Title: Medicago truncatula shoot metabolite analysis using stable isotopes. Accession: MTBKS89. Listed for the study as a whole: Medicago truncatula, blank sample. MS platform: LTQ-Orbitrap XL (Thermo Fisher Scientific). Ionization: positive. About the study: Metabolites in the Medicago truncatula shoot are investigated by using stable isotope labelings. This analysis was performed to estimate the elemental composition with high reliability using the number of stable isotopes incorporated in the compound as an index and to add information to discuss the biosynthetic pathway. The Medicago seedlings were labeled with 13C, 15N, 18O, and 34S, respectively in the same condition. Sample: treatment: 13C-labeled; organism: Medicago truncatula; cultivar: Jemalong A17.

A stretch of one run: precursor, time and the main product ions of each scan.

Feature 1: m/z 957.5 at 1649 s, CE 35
| m/z | rel. int. |
|---|---|
| 938.8 | 100 |
| 912.6 | 45 |
| 939.8 | 45 |
| 934.8 | 26 |
| 496.2 | 24 |
| 541.4 | 23 |
| 328.4 | 20 |
| 745.9 | 19 |
| 472.5 | 18 |
| 299.0 | 18 |
| 823.3 | 15 |
| 702.4 | 13 |
| 913.7 | 11 |
| 580.4 | 11 |
| 700.7 | 10 |
| 825.7 | 9 |
| 788.6 | 8 |
| 645.8 | 8 |
| 850.4 | 7 |
| 684.6 | 7 |
| 619.5 | 7 |
| 644.4 | 6 |
| 886.0 | 6 |
| 747.7 | 6 |
| 789.5 | 5 |
| 721.7 | 5 |

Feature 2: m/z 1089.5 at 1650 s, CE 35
| m/z | rel. int. |
|---|---|
| 1069.3 | 100 |
| 1072.6 | 80 |
| 457.1 | 79 |
| 1024.7 | 48 |
| 1043.8 | 42 |
| 1003.5 | 42 |
| 1070.5 | 41 |
| 1071.3 | 34 |
| 1045.1 | 32 |
| 1000.8 | 32 |
| 957.0 | 32 |
| 602.4 | 30 |
| 857.0 | 28 |
| 1043.1 | 28 |
| 1027.8 | 26 |
| 1042.2 | 26 |
| 921.6 | 25 |
| 649.0 | 25 |
| 916.9 | 24 |
| 627.1 | 24 |
| 1006.6 | 23 |
| 1030.3 | 23 |
| 747.2 | 22 |
| 955.9 | 22 |
| 1008.6 | 21 |
| 824.6 | 21 |
| 907.4 | 21 |
| 721.6 | 21 |
| 928.3 | 20 |
| 804.8 | 20 |
| 905.7 | 19 |
| 679.3 | 19 |
| 619.8 | 18 |
| 719.0 | 18 |
| 526.5 | 18 |
| 771.7 | 18 |

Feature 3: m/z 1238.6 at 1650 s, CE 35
| m/z | rel. int. |
|---|---|
| 457.1 | 100 |
| 687.7 | 91 |
| 649.2 | 75 |
| 1076.5 | 74 |
| 571.2 | 72 |
| 574.1 | 63 |
| 678.6 | 60 |
| 573.4 | 56 |
| 660.3 | 55 |
| 1194.7 | 53 |
| 789.0 | 47 |
| 1193.6 | 46 |
| 615.5 | 45 |
| 938.4 | 45 |
| 775.5 | 42 |
| 825.5 | 40 |
| 855.5 | 39 |
| 824.7 | 39 |
| 681.1 | 37 |
| 439.2 | 37 |
| 1087.7 | 33 |
| 902.9 | 32 |
| 692.6 | 31 |
| 1220.7 | 30 |
| 1107.5 | 28 |
| 553.2 | 26 |
| 677.6 | 25 |
| 781.3 | 24 |
| 844.7 | 24 |
| 1035.8 | 24 |
| 1075.5 | 23 |
| 569.2 | 23 |
| 567.5 | 22 |
| 1219.7 | 22 |
| 549.5 | 22 |
| 689.6 | 22 |

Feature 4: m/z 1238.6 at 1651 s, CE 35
| m/z | rel. int. |
|---|---|
| 457.1 | 100 |
| 649.2 | 78 |
| 825.1 | 72 |
| 571.1 | 47 |
| 439.1 | 45 |
| 503.1 | 33 |
| 603.2 | 31 |
| 688.5 | 29 |
| 824.1 | 27 |
| 678.8 | 26 |
| 648.5 | 24 |
| 615.3 | 23 |
| 637.6 | 23 |
| 956.5 | 22 |
| 567.3 | 22 |
| 1077.5 | 22 |
| 687.7 | 22 |
| 660.6 | 21 |
| 574.3 | 19 |
| 810.6 | 16 |
| 1075.6 | 16 |
| 617.6 | 16 |
| 589.0 | 15 |
| 1194.4 | 15 |
| 631.2 | 14 |
| 807.2 | 13 |
| 793.3 | 13 |
| 970.7 | 12 |
| 457.7 | 12 |
| 1221.2 | 11 |
| 815.5 | 10 |
| 736.6 | 10 |
| 613.5 | 10 |
| 1087.9 | 10 |
| 596.6 | 10 |
| 652.5 | 9 |

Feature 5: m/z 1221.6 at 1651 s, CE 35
| m/z | rel. int. |
|---|---|
| 1089.9 | 100 |
| 1176.6 | 69 |
| 990.1 | 65 |
| 978.0 | 47 |
| 1175.6 | 46 |
| 878.1 | 22 |
| 890.1 | 15 |
| 778.0 | 13 |
| 737.7 | 11 |
| 766.1 | 11 |
| 1177.6 | 9 |
| 507.3 | 7 |
| 1069.9 | 7 |
| 879.4 | 6 |
| 970.0 | 6 |
| 1133.2 | 6 |
| 1153.2 | 5 |

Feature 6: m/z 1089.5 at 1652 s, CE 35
| m/z | rel. int. |
|---|---|
| 823.5 | 100 |
| 509.8 | 84 |
| 1003.0 | 84 |
| 1045.4 | 77 |
| 805.5 | 63 |
| 1071.6 | 59 |
| 836.6 | 58 |
| 712.2 | 53 |
| 544.7 | 53 |
| 676.5 | 42 |
| 986.6 | 42 |
| 814.3 | 40 |
| 1057.5 | 37 |
| 728.4 | 36 |
| 662.3 | 35 |
| 524.6 | 35 |
| 726.5 | 35 |
| 804.2 | 33 |
| 756.8 | 33 |
| 994.2 | 33 |
| 774.4 | 31 |
| 791.1 | 29 |
| 894.7 | 26 |
| 393.0 | 22 |
| 1046.8 | 21 |
| 881.6 | 20 |
| 721.5 | 20 |
| 1028.6 | 15 |
| 592.8 | 14 |
| 782.0 | 13 |
| 909.3 | 13 |
| 751.5 | 12 |
| 714.4 | 11 |
| 809.4 | 10 |
| 931.8 | 10 |

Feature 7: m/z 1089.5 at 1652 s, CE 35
| m/z | rel. int. |
|---|---|
| 1069.9 | 100 |
| 1070.7 | 85 |
| 1071.8 | 69 |
| 1072.6 | 68 |
| 1042.6 | 43 |
| 457.2 | 42 |
| 1045.7 | 42 |
| 907.2 | 39 |
| 1038.8 | 35 |
| 663.0 | 33 |
| 631.4 | 31 |
| 923.0 | 29 |
| 848.9 | 28 |
| 799.3 | 28 |
| 1041.3 | 26 |
| 1051.8 | 26 |
| 866.9 | 26 |
| 607.4 | 25 |
| 1015.6 | 25 |
| 1053.0 | 25 |
| 987.8 | 24 |
| 921.1 | 24 |
| 1068.3 | 24 |
| 811.2 | 21 |
| 1003.4 | 20 |
| 649.2 | 20 |
| 508.1 | 19 |
| 913.4 | 19 |
| 940.7 | 19 |
| 1033.1 | 17 |
| 423.5 | 17 |
| 1043.7 | 17 |
| 951.5 | 16 |
| 676.4 | 16 |
| 908.2 | 16 |
| 1058.7 | 16 |

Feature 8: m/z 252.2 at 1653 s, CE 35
| m/z | rel. int. |
|---|---|
| 207.1 | 100 |
| 224.2 | 22 |
| 210.1 | 20 |
| 223.2 | 12 |
| 234.2 | 11 |
| 237.3 | 6 |
| 196.0 | 5 |
| 252.2 | 3 |

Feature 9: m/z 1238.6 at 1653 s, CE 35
| m/z | rel. int. |
|---|---|
| 572.9 | 100 |
| 574.3 | 65 |
| 687.6 | 63 |
| 571.9 | 61 |
| 1154.0 | 55 |
| 1192.6 | 55 |
| 688.4 | 52 |
| 1193.6 | 42 |
| 689.5 | 33 |
| 713.9 | 31 |
| 570.3 | 30 |
| 568.4 | 29 |
| 858.6 | 29 |
| 693.5 | 29 |
| 569.3 | 27 |
| 1075.5 | 26 |
| 1219.8 | 26 |
| 610.4 | 23 |
| 567.4 | 22 |
| 1074.2 | 20 |
| 571.2 | 20 |
| 1173.9 | 19 |
| 1220.4 | 18 |
| 855.8 | 18 |
| 900.8 | 16 |
| 1070.2 | 15 |
| 1176.5 | 15 |
| 1034.9 | 15 |
| 744.4 | 15 |
| 573.6 | 14 |
| 673.6 | 14 |
| 492.6 | 13 |
| 1072.5 | 13 |
| 947.9 | 12 |
| 470.3 | 12 |
| 1114.1 | 12 |

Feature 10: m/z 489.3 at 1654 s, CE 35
| m/z | rel. int. |
|---|---|
| 473.3 | 100 |
| 446.3 | 60 |
| 472.7 | 32 |
| 455.4 | 31 |
| 402.4 | 22 |
| 482.2 | 22 |
| 409.4 | 18 |
| 447.5 | 18 |
| 384.3 | 16 |
| 191.2 | 16 |
| 256.9 | 15 |
| 474.1 | 15 |
| 458.5 | 15 |
| 445.1 | 13 |
| 366.5 | 12 |
| 431.4 | 12 |
| 419.6 | 12 |
| 400.8 | 12 |
| 300.0 | 10 |
| 217.2 | 10 |
| 475.1 | 10 |
| 410.4 | 10 |
| 385.4 | 10 |
| 235.3 | 9 |
| 429.4 | 9 |
| 374.5 | 9 |
| 300.7 | 9 |
| 420.3 | 8 |
| 372.4 | 8 |
| 432.5 | 8 |
| 427.8 | 8 |
| 280.6 | 8 |
| 443.5 | 7 |
| 301.3 | 7 |
| 169.3 | 7 |
| 360.0 | 7 |

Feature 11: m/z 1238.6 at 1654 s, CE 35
| m/z | rel. int. |
|---|---|
| 687.4 | 100 |
| 575.2 | 77 |
| 1221.4 | 69 |
| 574.4 | 68 |
| 1076.6 | 54 |
| 570.0 | 49 |
| 1072.1 | 49 |
| 571.4 | 48 |
| 957.8 | 48 |
| 612.9 | 46 |
| 1077.6 | 43 |
| 631.8 | 43 |
| 1041.3 | 41 |
| 689.7 | 41 |
| 1208.0 | 39 |
| 955.8 | 36 |
| 1101.6 | 36 |
| 660.8 | 36 |
| 572.3 | 35 |
| 649.1 | 34 |
| 991.7 | 34 |
| 1145.6 | 33 |
| 688.6 | 32 |
| 1220.1 | 32 |
| 827.5 | 28 |
| 1015.5 | 27 |
| 566.7 | 27 |
| 1058.6 | 26 |
| 458.4 | 26 |
| 439.4 | 26 |
| 691.4 | 26 |
| 567.4 | 25 |
| 1178.2 | 24 |
| 438.2 | 23 |
| 1136.5 | 23 |
| 377.4 | 23 |

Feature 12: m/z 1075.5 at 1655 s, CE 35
| m/z | rel. int. |
|---|---|
| 1028.7 | 100 |
| 664.8 | 69 |
| 649.3 | 60 |
| 942.5 | 56 |
| 1012.6 | 51 |
| 1030.5 | 49 |
| 1039.5 | 45 |
| 1042.0 | 45 |
| 503.3 | 42 |
| 1057.0 | 42 |
| 1056.0 | 42 |
| 810.9 | 41 |
| 629.1 | 40 |
| 908.0 | 38 |
| 1032.0 | 34 |
| 453.3 | 33 |
| 603.2 | 32 |
| 947.4 | 31 |
| 780.8 | 29 |
| 1031.3 | 29 |
| 1029.6 | 28 |
| 984.2 | 27 |
| 648.6 | 26 |
| 875.6 | 26 |
| 585.5 | 25 |
| 1010.8 | 25 |
| 647.2 | 25 |
| 1054.8 | 24 |
| 795.4 | 23 |
| 912.3 | 22 |
| 775.6 | 22 |
| 1009.7 | 21 |
| 1015.6 | 21 |
| 690.4 | 20 |
| 924.4 | 19 |
| 892.2 | 19 |

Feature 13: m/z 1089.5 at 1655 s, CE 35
| m/z | rel. int. |
|---|---|
| 1044.8 | 100 |
| 1045.8 | 44 |
| 1071.6 | 44 |
| 599.7 | 33 |
| 524.4 | 26 |
| 692.7 | 22 |
| 885.7 | 21 |
| 836.6 | 21 |
| 904.1 | 21 |
| 1001.4 | 20 |
| 933.5 | 13 |
| 957.7 | 12 |
| 694.9 | 12 |
| 859.9 | 11 |
| 743.5 | 11 |
| 881.0 | 10 |
| 1026.6 | 10 |
| 796.2 | 10 |
| 1012.0 | 10 |
| 609.4 | 10 |
| 1043.4 | 9 |
| 883.1 | 9 |
| 924.6 | 9 |
| 833.2 | 7 |
| 467.6 | 7 |
| 566.3 | 7 |
| 1000.6 | 6 |
| 877.8 | 6 |
| 909.0 | 5 |
| 1010.4 | 4 |
| 1002.6 | 4 |
| 1004.3 | 4 |
| 862.7 | 3 |
| 881.6 | 3 |
| 785.6 | 3 |

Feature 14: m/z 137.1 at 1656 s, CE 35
| m/z | rel. int. |
|---|---|
| 89.9 | 100 |
| 120.0 | 7 |
| 95.1 | 5 |
| 118.9 | 4 |
| 91.0 | 3 |
| 81.1 | 3 |

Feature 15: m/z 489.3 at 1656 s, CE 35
| m/z | rel. int. |
|---|---|
| 473.5 | 100 |
| 472.9 | 72 |
| 446.3 | 54 |
| 191.1 | 45 |
| 445.4 | 35 |
| 256.6 | 31 |
| 455.4 | 30 |
| 454.7 | 29 |
| 482.1 | 29 |
| 401.3 | 27 |
| 474.5 | 26 |
| 428.3 | 25 |
| 311.1 | 25 |
| 447.4 | 22 |
| 386.6 | 20 |
| 211.1 | 19 |
| 257.4 | 19 |
| 384.8 | 18 |
| 238.8 | 17 |
| 203.0 | 16 |
| 409.6 | 16 |
| 410.5 | 15 |
| 418.1 | 15 |
| 441.3 | 15 |
| 476.1 | 14 |
| 214.6 | 14 |
| 459.5 | 14 |
| 383.5 | 14 |
| 461.0 | 13 |
| 207.1 | 13 |
| 444.4 | 13 |
| 243.2 | 13 |
| 288.5 | 12 |
| 313.5 | 12 |
| 438.1 | 12 |
| 192.1 | 12 |

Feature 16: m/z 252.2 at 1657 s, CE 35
| m/z | rel. int. |
|---|---|
| 207.2 | 100 |
| 210.2 | 38 |
| 224.2 | 30 |
| 234.1 | 19 |
| 223.1 | 14 |
| 237.1 | 12 |
| 196.2 | 8 |
| 209.1 | 6 |
| 242.9 | 4 |
| 235.2 | 4 |
| 211.2 | 3 |

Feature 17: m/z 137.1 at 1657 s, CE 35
| m/z | rel. int. |
|---|---|
| 90.0 | 100 |
| 89.0 | 29 |
| 119.0 | 11 |
| 120.0 | 9 |
| 91.0 | 9 |
| 81.0 | 6 |
| 95.0 | 6 |
| 118.1 | 4 |
| 109.0 | 4 |

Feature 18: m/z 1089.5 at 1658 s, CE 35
| m/z | rel. int. |
|---|---|
| 1056.5 | 100 |
| 1071.1 | 92 |
| 700.1 | 67 |
| 1071.9 | 64 |
| 922.7 | 62 |
| 956.4 | 61 |
| 943.8 | 58 |
| 1001.5 | 55 |
| 544.3 | 47 |
| 1045.4 | 45 |
| 937.4 | 44 |
| 760.8 | 39 |
| 908.6 | 39 |
| 892.0 | 37 |
| 879.1 | 31 |
| 1044.4 | 30 |
| 664.3 | 29 |
| 751.8 | 29 |
| 985.7 | 28 |
| 779.4 | 27 |
| 1057.2 | 26 |
| 733.7 | 25 |
| 1020.3 | 25 |
| 789.4 | 22 |
| 911.6 | 21 |
| 720.2 | 20 |
| 686.5 | 17 |
| 735.7 | 16 |
| 466.4 | 16 |
| 853.3 | 16 |
| 457.4 | 12 |
| 514.6 | 11 |
| 378.4 | 10 |
| 887.0 | 9 |
| 334.5 | 7 |
| 836.2 | 7 |

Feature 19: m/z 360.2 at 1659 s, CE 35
| m/z | rel. int. |
|---|---|
| 342.2 | 100 |
| 194.1 | 12 |
| 315.1 | 9 |
| 297.2 | 7 |
| 324.3 | 7 |
| 350.8 | 5 |
| 343.2 | 5 |
| 166.1 | 4 |
| 288.2 | 4 |
| 149.1 | 4 |

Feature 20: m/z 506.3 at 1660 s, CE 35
| m/z | rel. int. |
|---|---|
| 490.0 | 100 |
| 255.9 | 53 |
| 404.3 | 40 |
| 491.0 | 28 |
| 471.7 | 27 |
| 257.1 | 26 |
| 489.2 | 26 |
| 464.4 | 25 |
| 403.2 | 18 |
| 417.1 | 17 |
| 416.1 | 17 |
| 405.2 | 15 |
| 488.5 | 14 |
| 217.0 | 14 |
| 415.5 | 14 |
| 463.3 | 13 |
| 472.7 | 12 |
| 311.9 | 10 |
| 462.4 | 9 |
| 454.4 | 8 |
| 420.1 | 6 |
| 470.7 | 6 |
| 461.4 | 5 |
| 238.0 | 5 |
| 239.0 | 5 |
| 465.4 | 5 |
| 474.3 | 5 |
| 476.3 | 5 |
| 323.2 | 5 |
| 313.1 | 5 |
| 418.6 | 4 |
| 402.1 | 4 |
| 497.5 | 4 |
| 453.5 | 4 |
| 433.9 | 4 |
| 398.1 | 4 |

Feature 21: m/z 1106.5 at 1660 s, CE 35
| m/z | rel. int. |
|---|---|
| 1087.8 | 100 |
| 1077.5 | 90 |
| 954.3 | 74 |
| 975.5 | 55 |
| 976.6 | 53 |
| 1043.1 | 53 |
| 1083.8 | 52 |
| 648.9 | 51 |
| 767.3 | 48 |
| 780.9 | 48 |
| 929.5 | 44 |
| 995.2 | 43 |
| 949.0 | 42 |
| 1016.1 | 40 |
| 1078.7 | 40 |
| 1070.2 | 38 |
| 457.2 | 38 |
| 543.4 | 35 |
| 956.4 | 35 |
| 768.7 | 33 |
| 870.2 | 30 |
| 677.5 | 29 |
| 757.8 | 28 |
| 950.9 | 27 |
| 902.8 | 27 |
| 633.1 | 23 |
| 456.1 | 23 |
| 601.5 | 23 |
| 503.4 | 23 |
| 938.5 | 21 |
| 659.0 | 20 |
| 820.6 | 19 |
| 974.7 | 18 |
| 991.5 | 17 |
| 836.3 | 16 |
| 748.5 | 15 |

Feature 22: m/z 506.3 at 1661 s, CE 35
| m/z | rel. int. |
|---|---|
| 403.3 | 100 |
| 489.5 | 64 |
| 462.4 | 32 |
| 488.5 | 20 |
| 402.3 | 18 |
| 474.6 | 15 |
| 256.2 | 14 |
| 463.5 | 14 |
| 433.4 | 12 |
| 471.4 | 11 |
| 461.3 | 11 |
| 490.3 | 10 |
| 415.9 | 8 |
| 419.2 | 8 |
| 465.6 | 7 |
| 475.4 | 7 |
| 443.5 | 7 |
| 470.5 | 7 |
| 497.4 | 6 |
| 395.3 | 6 |
| 484.5 | 6 |
| 345.9 | 6 |
| 409.3 | 6 |
| 482.4 | 5 |
| 498.3 | 5 |
| 255.3 | 5 |
| 357.0 | 5 |
| 418.3 | 5 |
| 253.3 | 5 |
| 454.4 | 4 |
| 448.7 | 4 |
| 401.3 | 4 |
| 426.4 | 4 |
| 466.8 | 4 |
| 481.3 | 4 |
| 386.8 | 4 |

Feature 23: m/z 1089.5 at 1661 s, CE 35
| m/z | rel. int. |
|---|---|
| 1045.5 | 100 |
| 897.4 | 33 |
| 733.9 | 30 |
| 747.8 | 29 |
| 793.3 | 25 |
| 891.4 | 24 |
| 924.7 | 23 |
| 682.4 | 22 |
| 1027.7 | 22 |
| 977.0 | 22 |
| 345.1 | 21 |
| 625.4 | 20 |
| 615.3 | 18 |
| 1026.3 | 17 |
| 753.7 | 17 |
| 427.0 | 16 |
| 1044.4 | 15 |
| 873.2 | 14 |
| 881.5 | 14 |
| 864.1 | 11 |
| 502.7 | 11 |
| 560.8 | 9 |
| 838.9 | 9 |
| 1071.7 | 9 |
| 670.4 | 7 |
| 423.9 | 4 |

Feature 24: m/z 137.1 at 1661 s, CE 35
| m/z | rel. int. |
|---|---|
| 90.0 | 100 |
| 120.0 | 6 |
| 95.0 | 5 |
| 118.9 | 4 |
| 81.0 | 3 |
| 91.1 | 3 |

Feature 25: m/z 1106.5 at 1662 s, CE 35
| m/z | rel. int. |
|---|---|
| 457.1 | 100 |
| 649.1 | 51 |
| 503.2 | 27 |
| 824.9 | 22 |
| 615.1 | 18 |
| 603.0 | 16 |
| 678.8 | 15 |
| 439.2 | 14 |
| 632.9 | 10 |
| 612.9 | 9 |
| 567.2 | 9 |
| 631.4 | 8 |
| 421.3 | 8 |
| 485.1 | 8 |
| 781.1 | 6 |
| 648.4 | 6 |
| 806.9 | 5 |
| 455.1 | 5 |
| 393.4 | 5 |
| 502.5 | 5 |
| 956.9 | 4 |
| 411.4 | 4 |
| 824.1 | 4 |
| 762.9 | 4 |
| 553.2 | 4 |
| 661.1 | 4 |
| 549.2 | 4 |
| 597.1 | 4 |
| 428.2 | 3 |
| 771.1 | 3 |

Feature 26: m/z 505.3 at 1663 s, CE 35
| m/z | rel. int. |
|---|---|
| 403.2 | 100 |
| 489.6 | 52 |
| 488.6 | 26 |
| 462.3 | 12 |
| 461.3 | 11 |
| 474.6 | 10 |
| 255.9 | 10 |
| 497.9 | 10 |
| 463.4 | 10 |
| 471.4 | 6 |
| 415.2 | 6 |
| 482.1 | 5 |
| 475.3 | 5 |
| 216.8 | 5 |
| 491.5 | 5 |
| 464.7 | 4 |
| 465.5 | 4 |
| 408.9 | 4 |
| 238.1 | 4 |
| 365.1 | 4 |
| 419.1 | 4 |
| 476.9 | 4 |
| 251.1 | 4 |
| 479.2 | 4 |
| 416.1 | 4 |
| 252.3 | 3 |
| 433.6 | 3 |
| 435.0 | 3 |
| 436.1 | 3 |
| 253.4 | 3 |
| 439.4 | 3 |
| 453.7 | 3 |
| 325.3 | 3 |

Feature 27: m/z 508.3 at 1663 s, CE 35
| m/z | rel. int. |
|---|---|
| 404.3 | 100 |
| 403.6 | 29 |
| 490.4 | 25 |
| 463.4 | 16 |
| 489.3 | 9 |
| 257.1 | 7 |
| 359.3 | 7 |
| 464.4 | 6 |
| 380.2 | 6 |
| 462.3 | 5 |
| 471.7 | 5 |
| 252.3 | 4 |
| 491.2 | 4 |
| 455.4 | 4 |
| 379.0 | 4 |
| 472.7 | 3 |
| 290.1 | 3 |
| 253.3 | 3 |
| 434.3 | 3 |
| 216.8 | 3 |

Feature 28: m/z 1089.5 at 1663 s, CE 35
| m/z | rel. int. |
|---|---|
| 1044.5 | 100 |
| 838.5 | 79 |
| 938.4 | 57 |
| 1011.5 | 55 |
| 1009.7 | 43 |
| 1078.2 | 36 |
| 459.1 | 32 |
| 509.3 | 31 |
| 1071.6 | 27 |
| 860.6 | 25 |
| 921.5 | 24 |
| 743.5 | 24 |
| 595.9 | 23 |
| 972.5 | 21 |
| 597.6 | 20 |
| 521.7 | 19 |
| 1016.1 | 18 |
| 993.3 | 18 |
| 561.8 | 18 |
| 822.3 | 17 |
| 651.6 | 15 |
| 1053.5 | 14 |
| 970.5 | 14 |
| 534.6 | 13 |
| 1042.3 | 12 |
| 623.0 | 11 |
| 631.6 | 9 |
| 1070.0 | 9 |
| 892.9 | 8 |
| 817.7 | 8 |
| 1070.8 | 7 |
| 999.6 | 7 |

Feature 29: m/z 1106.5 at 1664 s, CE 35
| m/z | rel. int. |
|---|---|
| 1078.6 | 100 |
| 1096.3 | 80 |
| 1062.7 | 79 |
| 852.5 | 72 |
| 667.5 | 72 |
| 981.5 | 64 |
| 857.5 | 63 |
| 956.2 | 61 |
| 457.4 | 61 |
| 637.4 | 60 |
| 1011.9 | 58 |
| 1044.8 | 54 |
| 1045.5 | 54 |
| 854.9 | 48 |
| 623.7 | 42 |
| 958.0 | 42 |
| 446.9 | 39 |
| 768.7 | 36 |
| 906.4 | 35 |
| 828.8 | 33 |
| 869.7 | 32 |
| 736.4 | 31 |
| 1089.7 | 31 |
| 747.6 | 30 |
| 714.6 | 30 |
| 731.9 | 30 |
| 1018.5 | 30 |
| 620.5 | 25 |
| 825.9 | 25 |
| 763.5 | 23 |
| 764.6 | 23 |
| 503.0 | 22 |
| 864.5 | 21 |
| 893.3 | 21 |
| 696.8 | 20 |
| 694.2 | 20 |

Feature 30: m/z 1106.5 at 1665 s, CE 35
| m/z | rel. int. |
|---|---|
| 457.1 | 100 |
| 649.1 | 64 |
| 824.9 | 36 |
| 503.1 | 34 |
| 615.2 | 17 |
| 603.0 | 16 |
| 679.0 | 14 |
| 567.2 | 13 |
| 439.2 | 12 |
| 632.9 | 10 |
| 631.3 | 9 |
| 781.0 | 8 |
| 648.4 | 8 |
| 612.9 | 8 |
| 485.0 | 7 |
| 421.3 | 6 |
| 634.7 | 6 |
| 956.4 | 6 |
| 957.1 | 6 |
| 411.4 | 6 |
| 661.1 | 5 |
| 393.4 | 5 |
| 660.4 | 5 |
| 806.7 | 5 |
| 678.3 | 5 |
| 553.2 | 4 |
| 780.2 | 4 |
| 763.1 | 4 |
| 395.4 | 3 |
| 771.0 | 3 |
| 599.1 | 3 |

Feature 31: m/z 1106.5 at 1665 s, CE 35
| m/z | rel. int. |
|---|---|
| 1075.2 | 100 |
| 1062.7 | 70 |
| 1089.8 | 61 |
| 769.5 | 56 |
| 457.2 | 47 |
| 1059.1 | 42 |
| 1061.2 | 41 |
| 1078.9 | 40 |
| 1040.2 | 33 |
| 1063.8 | 31 |
| 688.6 | 30 |
| 795.6 | 28 |
| 651.3 | 26 |
| 587.0 | 26 |
| 544.2 | 25 |
| 534.7 | 24 |
| 539.1 | 22 |
| 618.3 | 22 |
| 541.3 | 21 |
| 931.7 | 21 |
| 1045.5 | 20 |
| 750.3 | 20 |
| 763.1 | 20 |
| 1070.7 | 19 |
| 328.4 | 14 |
| 499.6 | 14 |
| 790.8 | 14 |
| 824.8 | 13 |
| 949.5 | 12 |
| 458.2 | 11 |
| 1088.6 | 10 |
| 741.4 | 9 |

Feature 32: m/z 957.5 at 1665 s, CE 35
| m/z | rel. int. |
|---|---|
| 939.5 | 100 |
| 619.4 | 36 |
| 925.9 | 32 |
| 704.4 | 28 |
| 706.6 | 23 |
| 720.5 | 23 |
| 645.2 | 22 |
| 868.0 | 22 |
| 671.0 | 22 |
| 589.4 | 21 |
| 938.4 | 20 |
| 777.6 | 18 |
| 532.6 | 18 |
| 686.7 | 14 |
| 678.6 | 14 |
| 480.1 | 14 |
| 921.9 | 12 |
| 500.2 | 11 |
| 912.4 | 11 |
| 920.7 | 11 |
| 893.8 | 11 |
| 446.4 | 10 |
| 613.6 | 10 |
| 593.5 | 10 |
| 397.5 | 9 |
| 405.5 | 9 |
| 940.7 | 9 |
| 394.2 | 8 |
| 776.6 | 8 |
| 795.2 | 8 |
| 545.3 | 8 |
| 731.5 | 8 |
| 551.3 | 8 |
| 496.5 | 8 |
| 548.1 | 8 |
| 694.4 | 7 |

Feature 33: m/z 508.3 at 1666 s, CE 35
| m/z | rel. int. |
|---|---|
| 404.2 | 100 |
| 490.3 | 32 |
| 463.5 | 16 |
| 491.1 | 15 |
| 403.3 | 12 |
| 290.2 | 11 |
| 257.1 | 11 |
| 489.2 | 8 |
| 416.7 | 7 |
| 492.0 | 6 |
| 472.4 | 6 |
| 253.4 | 4 |
| 484.7 | 4 |
| 464.5 | 3 |
| 462.6 | 3 |
| 445.2 | 3 |
| 473.3 | 3 |
| 292.4 | 3 |

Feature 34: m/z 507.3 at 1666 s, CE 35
| m/z | rel. int. |
|---|---|
| 403.3 | 100 |
| 489.5 | 87 |
| 490.1 | 38 |
| 462.5 | 34 |
| 488.8 | 26 |
| 255.9 | 22 |
| 471.1 | 22 |
| 497.7 | 18 |
| 463.4 | 16 |
| 444.2 | 16 |
| 380.0 | 14 |
| 402.5 | 12 |
| 475.2 | 12 |
| 472.1 | 11 |
| 289.1 | 11 |
| 474.3 | 11 |
| 460.8 | 10 |
| 217.1 | 10 |
| 426.2 | 9 |
| 251.2 | 9 |
| 425.3 | 8 |
| 461.9 | 8 |
| 459.4 | 8 |
| 419.2 | 8 |
| 487.7 | 8 |
| 371.0 | 7 |
| 416.3 | 7 |
| 306.1 | 7 |
| 483.9 | 7 |
| 498.3 | 6 |
| 358.2 | 6 |
| 421.3 | 6 |
| 404.3 | 6 |
| 252.1 | 5 |
| 410.3 | 5 |
| 381.4 | 5 |

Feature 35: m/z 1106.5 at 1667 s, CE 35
| m/z | rel. int. |
|---|---|
| 457.2 | 100 |
| 649.1 | 80 |
| 824.9 | 46 |
| 503.2 | 29 |
| 678.8 | 21 |
| 615.0 | 16 |
| 603.3 | 15 |
| 439.2 | 14 |
| 956.9 | 14 |
| 612.8 | 12 |
| 781.1 | 11 |
| 631.3 | 11 |
| 567.3 | 11 |
| 633.1 | 9 |
| 485.2 | 7 |
| 421.3 | 7 |
| 661.1 | 6 |
| 677.9 | 6 |
| 807.2 | 6 |
| 956.0 | 6 |
| 824.0 | 5 |
| 744.9 | 5 |
| 780.4 | 5 |
| 602.6 | 4 |
| 395.4 | 4 |
| 502.5 | 4 |
| 411.3 | 4 |
| 634.7 | 3 |
| 553.2 | 3 |
| 566.6 | 3 |
| 377.4 | 3 |

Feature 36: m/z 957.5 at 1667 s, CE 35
| m/z | rel. int. |
|---|---|
| 619.4 | 100 |
| 706.1 | 54 |
| 939.8 | 52 |
| 940.9 | 39 |
| 934.7 | 39 |
| 833.7 | 38 |
| 777.4 | 33 |
| 795.1 | 29 |
| 795.9 | 28 |
| 763.6 | 22 |
| 615.3 | 21 |
| 572.4 | 21 |
| 867.7 | 20 |
| 675.6 | 20 |
| 755.8 | 20 |
| 926.6 | 19 |
| 780.5 | 18 |
| 653.1 | 18 |
| 817.3 | 17 |
| 364.5 | 16 |
| 647.8 | 16 |
| 673.6 | 15 |
| 793.5 | 15 |
| 757.0 | 15 |
| 737.5 | 14 |
| 792.6 | 14 |
| 921.0 | 14 |
| 706.8 | 13 |
| 912.4 | 13 |
| 789.5 | 13 |
| 386.2 | 12 |
| 825.5 | 11 |
| 419.2 | 11 |
| 553.3 | 9 |
| 528.2 | 9 |
| 363.4 | 9 |

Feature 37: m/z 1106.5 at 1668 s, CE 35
| m/z | rel. int. |
|---|---|
| 688.6 | 100 |
| 1089.0 | 71 |
| 733.3 | 70 |
| 1062.7 | 69 |
| 823.0 | 40 |
| 723.4 | 40 |
| 690.6 | 39 |
| 975.3 | 36 |
| 438.2 | 32 |
| 1064.9 | 23 |
| 1079.3 | 23 |
| 752.5 | 23 |
| 925.3 | 19 |
| 613.8 | 19 |
| 916.3 | 19 |
| 940.3 | 19 |
| 708.5 | 18 |
| 1089.7 | 18 |
| 768.1 | 17 |
| 319.3 | 17 |
| 457.7 | 16 |
| 1017.7 | 16 |
| 1044.4 | 15 |
| 785.1 | 15 |
| 709.5 | 15 |
| 719.0 | 14 |
| 1003.1 | 13 |
| 888.7 | 12 |
| 539.4 | 12 |
| 1023.2 | 11 |
| 440.6 | 10 |
| 897.4 | 10 |
| 775.7 | 8 |
| 694.6 | 8 |
| 656.2 | 4 |

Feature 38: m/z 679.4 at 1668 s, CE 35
| m/z | rel. int. |
|---|---|
| 661.2 | 100 |
| 646.3 | 59 |
| 645.4 | 35 |
| 503.1 | 32 |
| 549.3 | 32 |
| 633.2 | 29 |
| 457.4 | 26 |
| 647.5 | 23 |
| 660.4 | 18 |
| 615.2 | 18 |
| 550.4 | 15 |
| 461.4 | 13 |
| 629.3 | 12 |
| 485.3 | 11 |
| 551.5 | 10 |
| 548.4 | 10 |
| 643.2 | 9 |
| 462.4 | 9 |
| 628.4 | 9 |
| 463.5 | 8 |
| 534.4 | 8 |
| 597.3 | 8 |
| 617.0 | 7 |
| 423.0 | 7 |
| 594.6 | 7 |
| 439.5 | 7 |
| 532.2 | 7 |
| 589.0 | 6 |
| 590.8 | 6 |
| 498.3 | 6 |
| 634.4 | 6 |
| 635.4 | 6 |
| 441.2 | 6 |
| 395.5 | 5 |
| 481.6 | 5 |
| 540.3 | 5 |

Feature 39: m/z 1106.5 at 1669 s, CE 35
| m/z | rel. int. |
|---|---|
| 457.2 | 100 |
| 649.1 | 85 |
| 824.7 | 67 |
| 503.1 | 37 |
| 603.2 | 20 |
| 679.1 | 18 |
| 780.9 | 17 |
| 678.4 | 15 |
| 615.0 | 15 |
| 567.1 | 15 |
| 439.3 | 14 |
| 612.7 | 13 |
| 956.7 | 12 |
| 632.9 | 11 |
| 631.4 | 11 |
| 660.8 | 10 |
| 807.3 | 7 |
| 788.9 | 7 |
| 635.0 | 7 |
| 421.3 | 6 |
| 938.9 | 6 |
| 598.7 | 5 |
| 763.0 | 5 |
| 806.7 | 5 |
| 485.4 | 5 |
| 771.0 | 5 |
| 553.1 | 4 |
| 955.9 | 4 |
| 393.4 | 4 |
| 597.2 | 3 |
| 823.6 | 3 |
| 411.2 | 3 |
| 395.3 | 3 |

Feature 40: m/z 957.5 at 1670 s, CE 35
| m/z | rel. int. |
|---|---|
| 939.5 | 100 |
| 619.4 | 65 |
| 777.3 | 62 |
| 662.8 | 42 |
| 737.5 | 39 |
| 896.7 | 37 |
| 445.4 | 36 |
| 792.2 | 36 |
| 502.3 | 33 |
| 720.5 | 33 |
| 500.3 | 32 |
| 746.3 | 31 |
| 749.7 | 28 |
| 371.2 | 22 |
| 894.6 | 20 |
| 911.7 | 19 |
| 372.4 | 19 |
| 823.3 | 17 |
| 384.5 | 17 |
| 460.2 | 17 |
| 727.7 | 14 |
| 774.4 | 14 |
| 796.8 | 14 |
| 694.6 | 14 |
| 775.9 | 14 |
| 752.4 | 13 |
| 404.4 | 13 |
| 729.2 | 12 |
| 906.6 | 10 |
| 812.4 | 8 |
| 711.3 | 7 |
| 334.3 | 6 |
| 927.5 | 5 |
